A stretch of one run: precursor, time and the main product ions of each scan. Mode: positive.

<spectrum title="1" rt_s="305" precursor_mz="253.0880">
<mass>195.036 116.968 59.063 253.089 134.978 114.951 88.938</mass>
<abundance>100 84 46 10 7 4 4</abundance>
</spectrum>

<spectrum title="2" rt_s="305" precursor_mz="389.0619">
<mass>195.036 116.968 371.057 389.064 134.980</mass>
<abundance>100 31 23 7 4</abundance>
</spectrum>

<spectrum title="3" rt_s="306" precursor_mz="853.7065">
<mass>541.390 853.701 836.685 175.135 233.177 349.264 291.216 117.091</mass>
<abundance>100 64 29 7 6 4 4 3</abundance>
</spectrum>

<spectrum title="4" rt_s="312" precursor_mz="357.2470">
<mass>348.247 162.951 296.973 357.246 284.261 222.023 340.355 338.972 163.119 217.020 136.927 236.233 93.074 340.375 162.964 236.983 266.177 100.113</mass>
<abundance>100 53 45 42 38 34 24 24 21 19 11 10 9 9 8 8 5 3</abundance>
</spectrum>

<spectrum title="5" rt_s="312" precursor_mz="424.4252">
<mass>424.427 59.063 239.155 407.373 239.141 133.091 230.250 89.063</mass>
<abundance>100 97 10 9 5 4 3 3</abundance>
</spectrum>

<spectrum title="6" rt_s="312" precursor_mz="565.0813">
<mass>371.054 195.035 565.082 329.005 310.996</mass>
<abundance>100 24 12 9 6</abundance>
</spectrum>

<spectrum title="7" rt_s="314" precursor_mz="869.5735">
<mass>675.545 184.072 869.576 809.523</mass>
<abundance>100 24 23 6</abundance>
</spectrum>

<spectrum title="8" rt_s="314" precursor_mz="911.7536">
<mass>599.433 911.747 894.722 175.132 233.173 349.261 291.216 117.092</mass>
<abundance>100 80 36 7 6 4 4 3</abundance>
</spectrum>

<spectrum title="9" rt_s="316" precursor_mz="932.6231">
<mass>932.626 259.170 915.600 859.532 897.586 841.528 803.470 872.529 637.406 785.453 873.481 203.107</mass>
<abundance>100 81 71 31 28 14 12 6 6 6 5 3</abundance>
</spectrum>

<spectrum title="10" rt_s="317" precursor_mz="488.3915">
<mass>327.254 488.395 337.275 195.040 127.108 453.366 428.027 337.250 471.356 57.074 341.302</mass>
<abundance>100 54 17 12 9 6 6 5 4 4 4</abundance>
</spectrum>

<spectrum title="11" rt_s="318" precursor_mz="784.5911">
<mass>724.544 184.074 665.472 723.545 732.534 726.552 726.496 767.474 725.476 703.009 766.558 724.487 664.479 725.557 723.514 541.466 782.101 724.407 541.489 488.326</mass>
<abundance>100 50 23 12 9 9 8 7 7 6 6 5 5 5 4 4 4 4 4 3</abundance>
</spectrum>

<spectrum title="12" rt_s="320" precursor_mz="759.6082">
<mass>701.557 184.073 759.599</mass>
<abundance>100 32 20</abundance>
</spectrum>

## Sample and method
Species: Homo sapiens
Clinical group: healthy control
Method: positive mode QTOF
Material: fasted plasma
Project: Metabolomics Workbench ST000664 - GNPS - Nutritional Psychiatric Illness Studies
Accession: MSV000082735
